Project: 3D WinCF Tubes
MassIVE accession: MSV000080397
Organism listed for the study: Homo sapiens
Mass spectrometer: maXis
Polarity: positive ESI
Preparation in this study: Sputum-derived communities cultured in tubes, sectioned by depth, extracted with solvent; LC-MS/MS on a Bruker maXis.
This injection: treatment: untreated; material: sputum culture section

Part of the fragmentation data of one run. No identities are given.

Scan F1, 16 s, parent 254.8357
strong (>30%): 101.0609 118.0878 195.1139
medium (5-30%): 98.0624 100.0398 100.0784 102.0630 122.0999 125.0756 126.0522 137.0469 142.9500 154.0762 162.0505 167.1193 169.1346 185.1068 189.0833 193.0945 194.1286 196.1172 196.1442 196.8772 197.1268

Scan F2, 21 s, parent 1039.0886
strong (>30%): 118.0871
medium (5-30%): 100.0744 101.0620 112.8969 114.8952 115.9604 116.8904 119.0893 166.0575 175.0020 177.0010 590.6110 779.2613 787.8135 838.5751 852.4589 922.0093
weak (<5%): 716.6130

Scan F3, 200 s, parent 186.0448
strong (>30%): 107.0511
medium (5-30%): 91.0506 97.9689 103.0558 108.0548 108.9586 116.0463 118.0649 118.0830 118.9822 121.0661 130.0615 132.0541 132.9901 134.0006 136.9923 143.0789 144.0486 146.0676 152.9826 154.0293 158.0681 158.0919 159.0101 159.0676 163.9945 167.0712 172.0774 176.0242 177.0146 178.0024 181.9868 184.0710 184.0979

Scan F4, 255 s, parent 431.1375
strong (>30%): 189.0221 207.0323 225.0454 281.0724
medium (5-30%): 84.0829 101.0243 105.0680 107.0723 123.1299 131.0063 147.9837 149.0302 155.0399 159.0931 173.0518 181.0519 184.0007 189.0666 190.0217 192.0632 209.0371 209.0629 210.0269 251.1434 254.1049 280.0970 282.0742 289.9688 299.0786 300.0852 302.9432 334.1985 336.9587 341.0910 345.0674 351.0902

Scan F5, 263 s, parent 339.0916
strong (>30%): 189.0240 207.0330 225.0441
medium (5-30%): 59.0522 91.0601 98.9730 104.1105 113.1163 118.9465 118.9834 140.9149 145.0029 145.0340 147.0157 148.9988 158.0694 159.0080 165.9938 175.0681 179.9754 184.0061 190.0468 192.0551 196.1649 197.0122 197.1601 208.0420 215.0288 221.9867 226.0509 226.0778 238.1668 246.9745 250.1272 265.0307 279.1653

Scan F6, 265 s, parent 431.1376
strong (>30%): 189.0231 207.0330 225.0453 281.0709 299.0800
medium (5-30%): 100.9944 109.1059 110.0694 112.9880 125.0986 131.0016 139.0475 143.1204 147.0133 147.0591 149.0163 159.0706 161.0978 190.0274 193.1254 208.0380 209.0803 210.0587 225.0865 226.0508 243.0550 260.1089 260.1393 269.9528 280.0993 281.8119 282.0731 284.9440 286.1398 308.1066 339.0860

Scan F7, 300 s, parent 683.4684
strong (>30%): 353.2287 354.2353
medium (5-30%): 141.0730 203.8051 211.1087 223.0687 225.1700 231.0574 239.0357 239.1002 245.1416 279.0490 292.1394 318.8654 351.2086 353.2680 354.2860 356.2155 388.2118 390.2668 404.4000 426.2907 432.2130 445.0771 448.9942 451.1281 485.1604 496.8947 532.1223 537.0987 552.1812 559.8354 589.1343 590.9696 628.3309 665.2778

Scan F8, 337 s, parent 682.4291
strong (>30%): 409.1623
medium (5-30%): 89.0616 135.0059 155.1070 162.0496 171.0075 243.1286 261.1522 276.0490 315.0049 325.9687 346.1472 348.0581 360.0455 367.0725 377.2923 379.9999 389.1725 401.7745 410.1643 411.1709 422.1888 432.7717 441.8461 444.8597 466.2330 476.0229 491.0865 495.2793 501.1538 504.9480 510.9737 537.0085 545.0536 573.3020 580.9426

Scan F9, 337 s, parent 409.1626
strong (>30%): 409.1648
medium (5-30%): 58.0407 95.0882 106.0729 107.8636 109.1017 119.0831 128.9859 146.0915 150.1072 167.0197 175.1548 177.0277 183.9980 184.0770 231.0513 236.8677 241.1146 244.1148 244.9261 256.9163 272.9166 290.1314 292.8975 294.9934 341.9507 354.9634 371.1966 390.2431 396.7097
weak (<5%): 149.0157 173.1324 224.9522 225.1162 289.1014 383.6544

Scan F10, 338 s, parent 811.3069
strong (>30%): 425.1369 426.1394
medium (5-30%): 65.9842 87.0525 93.0465 215.0491 238.0807 259.0967 337.0391 352.2496 359.2269 409.1711 409.3196 410.1640 421.2818 422.1472 423.0912 423.9176 427.1421 560.0799 608.8814 629.1881 669.0154 781.0281
weak (<5%): 341.1351 372.1585 392.2051 401.0331 420.2258 425.9377 438.1094 466.2194 480.2644 608.1263 625.1458 692.9385

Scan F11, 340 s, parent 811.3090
strong (>30%): 425.1360 426.1407
medium (5-30%): 427.1382
weak (<5%): 48.9807 135.0058 149.0085 154.0713 165.1575 184.0735 185.0378 185.0811 305.2626 308.8678 340.9335 354.7503 358.0452 378.9774 407.3036 409.1623 416.3558 425.0237 425.2275 425.8546 428.1342 428.1769 428.8024 439.0465 456.9694 492.2489 547.5901 567.1072 588.0356 619.3746 648.8661 728.8762 744.0617

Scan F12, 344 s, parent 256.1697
strong (>30%): 159.0690 172.0757 184.0760
medium (5-30%): 50.0747 68.9195 91.0536 103.0021 104.0559 108.0207 110.0611 112.9875 117.0399 130.0661 137.9668 141.0708 144.9312 148.0879 158.0616 160.0475 160.0684 166.0913 168.0769 170.0314 170.0625 173.0829 174.0938 175.9795 182.0925 192.0249 198.0925 199.0955 200.1019 202.0921 202.1260 226.1317 227.1402

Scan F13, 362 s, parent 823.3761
strong (>30%): 437.1953 439.1971
medium (5-30%): 118.9182 121.0848 122.0580 133.9797 135.0023 136.0817 147.1023 184.0717 299.1526 304.1586 317.0891 399.2117 400.9492 406.1564 407.2668 409.1724 436.0067 437.0197 437.2441 437.4769 438.0384 438.1973 440.2169 440.9638 461.9624 483.4101 509.1408 552.1479 602.2673 605.2272 619.0965 622.0627 630.1802 642.5762

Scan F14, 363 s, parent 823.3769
strong (>30%): 437.1945 438.1977
medium (5-30%): 104.0516 150.9730 176.0636 184.0789 200.9968 204.1059 258.1440 279.1385 285.7867 304.9740 407.2630 409.1776 409.2350 410.0357 436.1809 438.2966 439.2095 440.6719 446.2435 466.9320 477.8930 478.9887 482.3881 488.0190 520.0897 560.9221 566.9692 572.3303 628.9337 657.1247 705.3002 739.0104 749.0630 768.4075

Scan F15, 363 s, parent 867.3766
strong (>30%): 437.1961 453.1689
medium (5-30%): 353.3510 391.9452 438.1931 451.8923 454.1717 455.1753 457.7298 605.5489 865.2470
weak (<5%): 107.9648 134.0166 270.1127 311.0127 316.1555 328.7301 342.0719 451.4825 507.9218 527.9300 547.1291 547.1755 579.2610 587.2156 610.3045 633.9036 634.0789 637.1008 655.2712 672.1295 685.0126 787.4407 788.8024 852.1582 852.9592

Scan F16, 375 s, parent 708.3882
strong (>30%): 437.1934
medium (5-30%): 108.9522 112.8922 132.9853 149.0957 159.0755 160.0346 166.9246 257.1261 270.1812 273.1956 278.1363 289.1738 300.1057 335.2130 354.1996 357.1462 358.1499 359.2229 371.0470 406.0283 437.2610 438.1960 439.1958 440.2060 475.1938 487.1542 496.2298 506.9455 526.0178 553.0826 561.0256 570.1020 592.9423 645.0174 671.2277

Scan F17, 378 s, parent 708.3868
strong (>30%): 437.1948 438.2015
medium (5-30%): 102.9959 176.0585 195.0390 200.0989 217.0360 263.0216 272.8937 277.1264 296.0837 303.1373 312.1533 337.1707 344.0419 375.0750 382.0444 382.8802 400.9656 420.9190 428.9503 437.1255 439.2024 449.1123 466.1982 471.2938 496.2657 496.7929 505.1037 526.2281 552.9570 588.3438 599.1841 602.9659 632.3336 653.2684

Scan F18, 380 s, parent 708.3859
strong (>30%): 437.1956
medium (5-30%): 110.0840 119.0874 185.0783 196.0369 235.1454 290.8091 294.1918 303.1233 342.7526 345.2412 373.0335 384.9601 411.1558 427.2764 437.8683 438.2003 439.2254 451.5462 453.9826 465.9278 474.9040 493.1266 502.9482 513.1188 527.9395 535.1807 550.1699 557.1766 560.0143 560.3483 563.1328 573.3585 584.8918 608.0628 696.7639

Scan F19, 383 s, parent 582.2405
strong (>30%): 437.1924 438.2033
medium (5-30%): 165.1189 167.0427 167.0941 199.1045 203.7567 213.0159 262.0808 272.1977 287.1255 300.8873 301.2086 303.1142 308.0818 317.8294 338.1967 342.0239 365.0407 378.9341 389.4735 391.9174 406.9861 419.9932 429.1680 437.2516 438.2922 447.1850 453.1565 454.1768 455.1645 471.1637 478.2101 485.2562 523.0131 543.1606

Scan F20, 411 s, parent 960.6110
strong (>30%): 480.3087
medium (5-30%): 138.0577 271.0806 339.2931 340.2957 340.8193 462.2991 463.2933 481.3087 482.3122
weak (<5%): 84.0446 135.0056 155.0101 249.8158 251.9568 320.9914 325.6917 339.2395 341.2966 360.9619 381.9236 399.7760 420.2493 439.0085 475.2156 477.2718 480.1946 481.3831 509.3788 640.7939 670.6924 692.2843 890.4183 920.2813 937.1036 957.6059

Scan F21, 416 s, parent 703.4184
strong (>30%): 319.2250 407.1817
medium (5-30%): 48.0420 131.0668 133.0856 134.9988 140.1443 185.0782 221.1375 261.1487 266.9564 268.9836 288.9206 304.0134 310.0951 313.2761 320.2263 326.8768 408.1852 409.1549 440.1173 441.2649 446.0800 446.2690 453.8893 481.2539 515.2010 524.2843 551.1634 557.0733 565.0778 577.1630 583.1863 605.2328 605.5396 684.0717

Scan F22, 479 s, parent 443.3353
strong (>30%): 443.3338
medium (5-30%): 90.9777 110.0715 135.0034 144.0756 149.0982 149.1298 163.1468 175.0366 176.0675 212.9874 222.0460 224.0826 228.9712 235.9478 237.1463 258.0356 261.1327 271.3263 273.0152 276.0718 295.7110 297.2821 310.8762 324.2371 339.1446 378.2694 383.0163 383.1564 384.2233
weak (<5%): 96.0132 184.9539 362.8379

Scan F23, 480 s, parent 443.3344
strong (>30%): 443.3341
medium (5-30%): 76.9672 93.0715 156.1384 163.1098 174.1461 184.0736 198.9925 201.0420 201.0871 211.0134 212.1005 224.9195 243.0198 253.1099 258.0420 264.9497 271.9487 294.0315 301.1365 339.2141 368.3604 378.4665 383.2341 440.2799 441.1062 441.2314
weak (<5%): 245.1689 345.3963 381.2909

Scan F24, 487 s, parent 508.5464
strong (>30%): 508.5494
medium (5-30%): 53.9185 125.0946 162.0504 168.0336 168.0516 184.0764 186.9109 195.0779 212.2454 227.1012 228.9111 237.0668 250.8099 251.0838 256.2619 257.2795 272.9332 284.2915 294.3078 312.3220 338.3507 339.3607 341.0583 344.9755 347.1387 363.1523 365.2084 369.3357 386.2913 388.2746 394.2473 438.5051 503.9207
weak (<5%): 186.0803

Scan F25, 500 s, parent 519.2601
strong (>30%): 519.2606
medium (5-30%): 93.0926 133.0588 135.0797 136.9296 147.1145 162.9981 170.8150 231.0423 237.0055 243.2151 251.0485 261.1037 296.0837 299.0016 307.1080 311.1812 313.1163 336.0546 353.2728 363.1678 370.1175 377.1683 382.2464 432.2874 447.1807 472.2652 473.3025 486.1899 486.2995 517.3239 517.3918
weak (<5%): 239.2632 301.2194 346.0912 367.9981

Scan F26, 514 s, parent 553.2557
strong (>30%): 553.2585
medium (5-30%): 111.0728 119.0827 120.0896 121.0982 135.0705 175.1024 182.9777 184.0980 192.0276 202.9633 204.0948 216.0591 270.2764 329.2029 419.2243 425.8027 467.1603 478.3196 504.2868 540.3207 550.2262 550.6287
weak (<5%): 151.0758 157.0863 184.0683 196.8672 230.1429 244.1461 349.2122 397.3399 399.1726 485.2439 496.9703 511.5532 544.4548

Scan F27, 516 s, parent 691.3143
strong (>30%): 691.3142
weak (<5%): 158.0870 162.9983 164.1016 165.1089 181.0281 184.0724 253.0976 255.1097 258.2754 265.1604 283.2890 313.1096 323.1359 333.2021 333.2416 334.2390 357.3272 371.1856 379.2794 380.2866 386.7448 403.3657 417.2122 529.3293 532.3063 553.2800 571.0005 574.4399 581.3785 623.8352 670.3358 671.3392 672.3394 689.0256 689.5078

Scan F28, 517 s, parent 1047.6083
strong (>30%): 691.3097 692.3228
medium (5-30%): 119.0898 168.0622 177.0704 184.0783 192.0444 215.1312 282.2831 406.0454 408.9547 414.2296 446.1145 473.7619 518.5690 553.2572 555.2649 575.2459 588.9333 659.2817 666.4537 672.4508 685.4359 688.1082 691.3884 691.4234 693.3143 753.6310 810.5916 817.5627 837.6797 853.6698 879.7108 881.5985 909.6350 910.6185

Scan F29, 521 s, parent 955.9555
strong (>30%): 637.3048
medium (5-30%): 256.8845 270.9797 303.2310 313.3524 314.0355 314.1905 315.0790 318.1917 319.1484 319.2209 319.2584 320.1343 320.1848 321.1808 321.2346 321.2913 322.1304 324.1624 383.2464 493.2465 553.2662 581.2433 583.2303 637.4012 638.3156 638.3972 638.5278 638.8593 659.2900 660.2840 662.6255 717.2510 812.3585 836.6596 842.3814

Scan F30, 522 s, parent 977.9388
strong (>30%): 637.3046 638.3126 659.2843 660.2931
medium (5-30%): 74.0363 184.0739 205.0873 224.0174 253.8541 280.0697 338.1721 339.2847 339.9728 342.1572 344.2157 366.1324 490.7773 524.2972 579.5685 581.2405 639.3232 639.6686 652.9034 656.8051 659.7964 660.2023 660.8000 661.3024 662.1051 739.2497 800.3412 830.4983 834.5131 877.5774 961.4933 975.0147
